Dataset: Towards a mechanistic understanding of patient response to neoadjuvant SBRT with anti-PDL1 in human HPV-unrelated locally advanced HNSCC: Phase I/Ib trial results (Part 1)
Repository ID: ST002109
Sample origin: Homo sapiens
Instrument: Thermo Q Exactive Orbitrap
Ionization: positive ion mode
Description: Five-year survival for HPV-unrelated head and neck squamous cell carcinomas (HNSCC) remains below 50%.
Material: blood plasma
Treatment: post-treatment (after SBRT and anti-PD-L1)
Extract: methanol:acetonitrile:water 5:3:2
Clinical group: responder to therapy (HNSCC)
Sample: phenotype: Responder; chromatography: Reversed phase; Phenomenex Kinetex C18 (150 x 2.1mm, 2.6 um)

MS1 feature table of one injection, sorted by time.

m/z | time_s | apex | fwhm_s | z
150.988 | 240 | 6.0e4 | 5 | -
159.989 | 240 | 5.8e4 | 5 | -
297.242 | 240 | 5.6e4 | 7 | -
229.012 | 240 | 5.5e4 | 10 | -
174.128 | 240 | 4.2e4 | 7 | -
241.104 | 240 | 8.5e4 | 17 | -
161.494 | 240 | 7.7e4 | 5 | -
447.117 | 240 | 4.5e4 | 5 | -
201.991 | 241 | 1.9e5 | 7 | -
125.964 | 241 | 9.0e4 | 14 | -
118.065 | 241 | 6.2e4 | 35 | -
166.983 | 241 | 5.2e4 | 3 | -
326.937 | 241 | 5.0e4 | 3 | -
239.011 | 241 | 4.6e4 | 3 | -
165.994 | 241 | 1.2e5 | 10 | -
173.956 | 241 | 1.1e5 | 4 | -
170.985 | 241 | 9.4e4 | 12 | -
115.017 | 241 | 7.9e4 | 5 | -
115.522 | 241 | 6.4e4 | 8 | -
235.092 | 241 | 5.3e4 | 8 | -
184.485 | 241 | 4.7e4 | 2 | -
324.217 | 241 | 3.5e4 | 2 | -
193.989 | 241 | 1.8e5 | 9 | -
129.055 | 241 | 1.7e5 | 38 | -
168.016 | 241 | 1.3e5 | 2 | -
87.056 | 241 | 9.9e4 | 18 | -
247.943 | 241 | 9.3e4 | 9 | -
185.023 | 241 | 7.9e4 | 34 | -
194.117 | 241 | 6.1e4 | 11 | -
137.964 | 241 | 5.6e4 | 4 | -
271.916 | 241 | 5.0e4 | 3 | -
112.520 | 242 | 2.5e5 | 5 | -
94.546 | 242 | 2.1e5 | 10 | -
117.960 | 242 | 2.0e5 | 17 | -
329.030 | 242 | 6.9e4 | 9 | -
288.004 | 242 | 5.3e4 | 10 | -
658.223 | 242 | 3.9e4 | 2 | -
149.071 | 243 | 6.3e4 | 25 | -
138.480 | 243 | 5.8e4 | 6 | -
594.157 | 243 | 4.5e4 | 5 | -
